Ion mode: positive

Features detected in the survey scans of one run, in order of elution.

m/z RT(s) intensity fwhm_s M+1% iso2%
541.546 963 5.2e1 4 - -
706.723 963 5.2e1 6 - -
714.775 963 2.0e1 5 - -
551.531 963 8.5e1 5 - -
539.538 963 8.2e1 5 - -
679.728 963 4.4e1 5 - -
518.444 963 3.8e1 6 - -
414.292 963 1.4e1 4 - -
641.582 965 3.0e1 4 - -
470.484 965 2.9e1 5 - -
583.595 965 7.3e1 4 - -
626.618 965 6.6e1 4 - -
672.646 966 7.7e1 5 - -
542.565 966 5.4e1 5 - -
145.947 966 1.8e1 5 - -
506.474 967 6.3e1 4 - -
642.610 967 8.3e1 7 - -
520.489 968 8.3e1 9 - -
223.988 968 5.5e1 6 - -
102.089 968 2.3e1 5 - -
456.431 968 2.1e1 6 - -
628.582 968 7.9e1 5 - -
714.669 968 3.9e1 3 - -
146.985 969 5.0e1 6 - -
525.500 969 4.7e1 4 - -
468.429 969 2.6e1 5 - -
527.544 969 5.1e1 4 - -
145.959 969 2.7e1 4 - -
680.686 970 6.1e1 5 - -
483.464 971 3.1e1 3 - -
129.992 971 2.7e1 5 - -
103.958 971 2.8e1 4 - -
666.645 972 6.7e1 7 - -
572.516 972 6.2e1 7 - -
649.643 972 7.1e1 15 - -
686.645 972 5.8e1 4 - -
487.375 972 3.7e1 4 - -
533.496 973 3.4e1 5 - -
509.476 973 4.6e1 5 - -
355.290 973 2.6e1 3 - -
145.955 973 1.8e1 5 - -
720.701 974 3.2e1 7 - -
555.561 974 6.4e1 3 - -
511.509 974 5.8e1 6 - -
682.651 975 5.4e1 5 - -
689.655 975 3.9e1 4 - -
496.495 975 7.0e1 3 - -
518.467 975 5.5e1 7 - -
158.970 975 5.3e1 6 - -
600.561 976 8.9e1 5 - -
508.492 976 8.4e1 6 - -
546.506 976 7.0e1 7 - -
563.545 976 6.0e1 4 - -
601.544 976 5.8e1 3 - -
558.501 976 4.7e1 4 - -
566.896 976 3.1e1 6 - -
434.339 976 2.6e1 2 - -
595.577 977 7.8e1 5 - -
544.481 977 4.2e1 4 - -
100.513 977 4.1e1 17 - -
140.995 977 3.9e1 4 - -
129.984 977 2.5e1 4 - -
551.530 977 8.7e1 4 - -
427.312 977 2.4e1 4 - -
141.960 978 6.7e1 13 - -
700.690 978 5.9e1 5 - -
139.992 978 4.0e1 5 - -
531.413 978 3.7e1 6 - -
609.611 979 8.5e1 8 - -
617.579 979 6.1e1 7 - -
641.646 979 2.3e1 4 - -
570.555 979 7.2e1 6 - -
489.413 979 2.8e1 4 - -
509.469 980 4.1e1 4 - -
545.487 980 3.5e1 4 - -
688.677 980 7.4e1 5 - -
663.660 980 5.0e1 4 - -
413.286 980 4.2e1 5 - -
443.330 980 3.2e1 4 - -
628.589 981 7.0e1 3 - -
653.645 981 4.8e1 3 - -
600.553 981 7.9e1 6 - -
631.575 981 6.7e1 3 - -
702.699 981 6.3e1 3 - -
532.490 981 6.2e1 5 - -
575.510 981 5.6e1 3 - -
490.435 981 2.6e1 3 - -
407.324 981 2.4e1 5 - -
605.568 982 8.3e1 4 - -
659.634 982 5.7e1 4 - -
551.538 982 8.1e1 6 - -
158.965 982 7.7e1 7 - -
617.558 982 6.1e1 4 - -
539.502 982 5.5e1 3 - -
641.575 982 3.1e1 3 - -
103.953 982 2.5e1 6 - -
688.663 983 7.1e1 4 - -
619.579 983 7.0e1 5 - -
545.496 983 3.0e1 3 - -
690.700 983 7.3e1 7 - -
326.873 983 2.8e1 3 - -
565.527 985 7.4e1 5 - -
111.526 985 3.2e1 8 - -
406.334 986 8.8e1 7 - -
595.588 986 8.4e1 3 - -
110.016 986 3.2e1 3 - -
585.494 986 3.0e1 5 - -
512.523 986 7.9e1 3 - -
640.594 986 6.3e1 5 - -
704.681 986 6.0e1 5 - -
141.965 986 6.0e1 10 - -
730.731 986 4.2e1 6 - -
486.515 986 3.0e1 5 - -
676.677 987 9.3e1 8 - -
494.473 987 5.6e1 12 - -
700.654 987 5.0e1 4 - -
599.595 987 4.1e1 4 - -
480.454 987 3.7e1 7 - -
603.558 988 7.0e1 4 - -
158.966 988 6.7e1 3 - -
684.633 988 4.1e1 5 - -
143.962 988 3.4e1 11 - -
112.017 988 6.4e1 7 - -
586.531 988 6.2e1 4 - -
487.349 988 2.4e1 4 - -
103.960 989 3.0e1 11 - -
752.733 989 1.6e1 6 - -
565.555 989 7.8e1 5 - -
115.089 989 4.7e1 8 - -
158.971 990 7.9e1 6 - -
539.529 990 6.2e1 4 - -
617.609 990 4.9e1 5 - -
585.563 991 5.7e1 6 - -
561.518 991 5.6e1 5 - -
698.643 991 3.2e1 3 - -
586.547 992 6.7e1 9 - -
482.469 992 4.5e1 4 - -
385.323 992 1.9e1 6 - -
579.562 992 8.7e1 7 - -
591.565 992 7.5e1 6 - -
611.176 992 2.3e1 4 - -
528.527 993 3.8e1 6 - -
129.988 993 3.8e1 3 - -
671.583 993 2.9e1 8 - -
184.988 993 5.9e1 4 - -
708.730 993 3.7e1 5 - -
586.514 994 4.9e1 7 - -
443.322 994 4.2e1 5 - -
571.482 994 3.6e1 5 - -
103.964 995 2.8e1 5 - -
265.965 995 7.9e1 9 - -
672.642 995 7.3e1 8 - -
508.493 996 7.1e1 6 - -
537.891 996 3.0e1 4 - -
584.498 996 4.6e1 3 - -
595.580 997 7.0e1 4 - -
496.474 997 6.6e1 8 - -
487.365 997 3.8e1 2 - -
551.533 998 7.8e1 8 - -
619.581 998 7.8e1 7 - -
1228.284 998 2.6e1 6 - -
647.629 999 5.9e1 7 - -
480.475 999 3.4e1 3 - -
657.586 1000 3.7e1 3 - -
484.486 1001 4.7e1 8 - -
634.881 1001 4.4e1 4 - -
147.930 1001 1.8e1 3 - -
644.627 1002 8.3e1 4 - -
569.573 1002 6.0e1 5 - -
738.751 1002 2.1e1 6 - -
506.468 1002 4.6e1 4 - -
701.647 1002 3.5e1 7 - -
551.526 1003 8.7e1 7 - -
637.630 1003 4.6e1 5 - -
718.709 1003 4.8e1 4 - -
443.332 1003 3.7e1 3 - -
556.606 1003 3.4e1 5 - -
856.189 1004 5.1e1 3 - -
469.935 1004 3.7e1 5 - -
653.688 1005 4.7e1 6 - -
170.093 1005 1.3e1 2 - -
603.555 1005 6.9e1 8 - -
546.488 1005 6.5e1 5 - -
571.466 1005 3.9e1 6 - -
480.472 1005 3.7e1 6 - -
855.226 1006 7.4e1 5 - -
674.638 1006 8.5e1 4 - -
525.502 1006 4.3e1 5 - -
504.461 1006 3.2e1 4 - -
690.692 1007 7.8e1 5 - -
687.649 1007 5.1e1 5 - -
637.643 1007 7.2e1 6 - -
510.485 1007 6.8e1 4 - -
684.657 1008 5.7e1 6 - -
129.989 1008 4.4e1 6 - -
669.600 1008 2.5e1 5 - -
498.503 1008 6.8e1 5 - -
487.362 1008 4.3e1 3 - -
672.648 1009 7.6e1 3 - -
569.575 1009 6.5e1 3 - -
146.978 1009 3.9e1 6 - -
537.491 1009 5.4e1 5 - -
591.563 1010 9.2e1 3 - -
609.608 1010 9.0e1 3 - -
704.706 1010 6.5e1 6 - -
670.632 1010 5.8e1 8 - -
362.930 1011 6.7e1 3 - -
521.499 1011 4.4e1 6 - -
517.420 1011 2.4e1 3 - -
641.676 1011 2.3e1 5 - -
563.532 1011 7.4e1 5 - -
558.517 1011 5.5e1 5 - -
631.585 1011 5.4e1 5 - -
476.418 1012 2.1e1 5 - -
520.489 1013 7.4e1 4 - -
714.680 1013 4.6e1 8 - -
544.487 1013 4.1e1 5 - -
102.085 1013 3.0e1 6 - -
656.615 1013 7.4e1 9 - -
730.687 1013 3.6e1 3 - -
690.678 1014 8.8e1 5 - -
508.490 1014 6.9e1 6 - -
537.515 1014 6.6e1 4 - -
514.553 1014 3.2e1 3 - -
680.686 1015 6.5e1 4 - -
599.501 1015 5.1e1 4 - -
634.874 1015 5.0e1 8 - -
728.714 1015 3.7e1 5 - -
655.559 1015 2.5e1 3 - -
498.903 1016 6.5e1 6 - -
718.712 1016 4.7e1 5 - -
566.887 1017 6.6e1 6 - -
689.660 1017 4.7e1 7 - -
631.603 1017 5.0e1 3 - -
146.985 1017 3.9e1 4 - -
705.709 1018 4.1e1 3 - -
721.572 1018 3.4e1 3 - -
570.479 1018 2.8e1 5 - -
566.904 1018 7.7e1 4 - -
653.646 1018 4.2e1 5 - -
443.316 1018 3.9e1 4 - -
226.180 1020 7.1e1 4 - -
690.676 1021 8.2e1 6 - -
531.414 1021 6.7e1 3 - -
653.670 1021 4.9e1 3 - -
692.695 1022 7.2e1 5 - -
686.643 1022 6.8e1 4 - -
651.657 1022 7.2e1 5 - -
615.565 1023 6.0e1 7 - -
714.675 1023 5.5e1 5 - -
643.611 1023 4.8e1 4 - -
468.435 1023 3.6e1 5 - -
645.606 1023 8.5e1 6 - -
362.930 1023 8.5e1 6 - -
605.872 1023 3.2e1 5 - -
601.543 1024 7.0e1 3 - -
509.487 1024 5.4e1 9 - -
665.669 1024 6.3e1 4 - -
708.728 1024 3.5e1 4 - -
326.874 1025 3.9e1 7 - -
496.484 1025 7.3e1 13 - -
643.601 1026 4.5e1 4 - -
680.486 1027 9.0e1 4 - -
728.686 1027 4.2e1 3 - -
742.717 1027 3.1e1 6 - -
401.925 1027 2.6e1 4 - -
651.664 1028 9.0e1 4 - -
664.440 1028 8.3e1 6 - -
702.408 1028 5.3e1 5 - -
712.675 1028 5.0e1 5 - -
613.611 1028 3.8e1 6 - -
581.563 1029 9.1e1 5 - -
496.488 1029 8.0e1 5 - -
838.845 1029 6.8e1 3 - -
717.658 1029 5.0e1 3 - -
146.983 1030 5.6e1 6 - -
401.945 1030 4.2e1 4 - -
1226.296 1030 2.8e1 5 - -
678.708 1030 9.3e1 4 - -
508.491 1030 8.0e1 3 - -
516.433 1030 4.0e1 5 - -
600.556 1031 9.3e1 3 - -
393.300 1031 3.4e1 4 - -
598.599 1032 7.3e1 6 - -
469.942 1032 6.1e1 4 - -
704.673 1032 5.7e1 4 - -
496.494 1032 9.0e1 5 - -
684.641 1032 8.4e1 5 - -
601.546 1032 7.1e1 4 - -
615.565 1032 6.8e1 6 - -
667.697 1032 6.3e1 6 - -
728.717 1033 5.8e1 5 - -
720.719 1034 6.4e1 3 - -
480.455 1034 4.9e1 8 - -
537.526 1034 7.6e1 5 - -
573.511 1034 7.1e1 7 - -
561.513 1034 7.1e1 7 - -
537.515 1035 7.8e1 5 - -
450.380 1035 2.0e1 3 - -
603.566 1035 9.3e1 5 - -
546.503 1035 9.3e1 6 - -
670.634 1035 8.8e1 5 - -
544.485 1035 5.9e1 8 - -
665.747 1036 3.4e1 4 - -
974.821 1036 4.8e1 3 - -
870.768 1036 4.7e1 5 - -
444.337 1036 4.3e1 4 - -
583.474 1037 3.2e1 4 - -
144.985 1037 9.2e1 4 - -
129.988 1037 4.9e1 10 - -
776.767 1037 2.3e1 3 - -
520.501 1038 8.8e1 6 - -
528.535 1038 6.2e1 4 - -
627.571 1038 4.3e1 5 - -
780.878 1038 3.0e1 5 - -
675.609 1039 5.9e1 3 - -
144.987 1039 8.8e1 3 - -
649.651 1040 9.1e1 5 - -
535.512 1040 7.1e1 4 - -
542.528 1040 6.9e1 5 - -
714.687 1040 5.9e1 6 - -
480.469 1040 4.2e1 4 - -
945.850 1040 4.2e1 3 - -
530.850 1040 4.1e1 4 - -
750.546 1040 3.6e1 4 - -
661.647 1040 8.6e1 4 - -
938.790 1040 3.9e1 10 - -
341.252 1040 2.5e1 5 - -
698.670 1041 6.9e1 4 - -
802.778 1041 4.6e1 2 - -
586.531 1041 8.5e1 5 - -
484.477 1041 4.7e1 6 - -
750.759 1042 3.6e1 4 - -
677.675 1042 8.2e1 6 - -
686.426 1042 5.5e1 7 - -
671.618 1042 5.0e1 3 - -
569.568 1043 7.4e1 5 - -
492.445 1043 6.0e1 5 - -
573.513 1043 5.9e1 3 - -
731.699 1043 3.4e1 5 - -
514.527 1043 6.6e1 10 - -
906.835 1043 6.6e1 5 - -
401.936 1043 4.7e1 4 - -
464.419 1043 4.1e1 10 - -
1081.768 1043 2.1e1 5 - -
694.709 1044 7.4e1 5 - -
681.732 1044 3.4e1 5 - -
741.826 1044 3.0e1 6 - -
694.489 1044 2.6e1 4 - -
685.435 1045 8.6e1 4 - -
129.991 1045 5.2e1 7 - -
511.502 1045 5.0e1 6 - -
734.777 1045 7.6e1 3 - -
558.505 1045 7.0e1 5 - -
708.731 1045 4.6e1 4 - -
556.562 1046 9.3e1 3 - -
144.986 1046 9.0e1 7 - -
589.537 1046 9.0e1 4 - -
520.480 1046 8.9e1 6 - -
498.502 1046 7.9e1 6 - -
689.486 1046 3.2e1 5 - -
668.646 1047 8.8e1 4 - -
647.634 1047 8.6e1 5 - -
549.512 1047 7.8e1 8 - -
517.415 1047 4.0e1 4 - -
505.450 1047 3.0e1 5 - -
535.502 1047 6.5e1 6 - -
699.635 1047 4.8e1 4 - -
490.436 1047 3.4e1 5 - -
546.496 1048 9.3e1 13 - -
877.813 1048 4.2e1 5 - -
677.665 1049 7.1e1 5 - -
613.586 1049 5.6e1 4 - -
710.613 1049 2.6e1 3 - -
667.666 1049 5.9e1 5 - -
720.730 1049 5.4e1 6 - -
1110.736 1049 2.6e1 5 - -
706.708 1050 5.9e1 8 - -
481.472 1050 3.0e1 3 - -
656.615 1051 8.4e1 10 - -
598.495 1051 4.3e1 3 - -
486.528 1051 3.2e1 3 - -
573.519 1051 7.8e1 6 - -
532.485 1051 7.5e1 8 - -
558.504 1051 6.5e1 5 - -
129.992 1052 5.7e1 3 - -
521.490 1052 5.5e1 5 - -
146.986 1052 4.3e1 4 - -
605.893 1052 6.7e1 4 - -
722.706 1052 4.0e1 9 - -
438.409 1052 2.2e1 5 - -
675.645 1053 7.6e1 5 - -
525.510 1053 7.0e1 8 - -
478.448 1053 4.6e1 5 - -
690.654 1053 6.6e1 4 - -
619.597 1054 9.1e1 5 - -
512.509 1054 8.7e1 7 - -
603.549 1054 7.5e1 4 - -
712.646 1054 4.3e1 6 - -
599.592 1054 5.0e1 3 - -
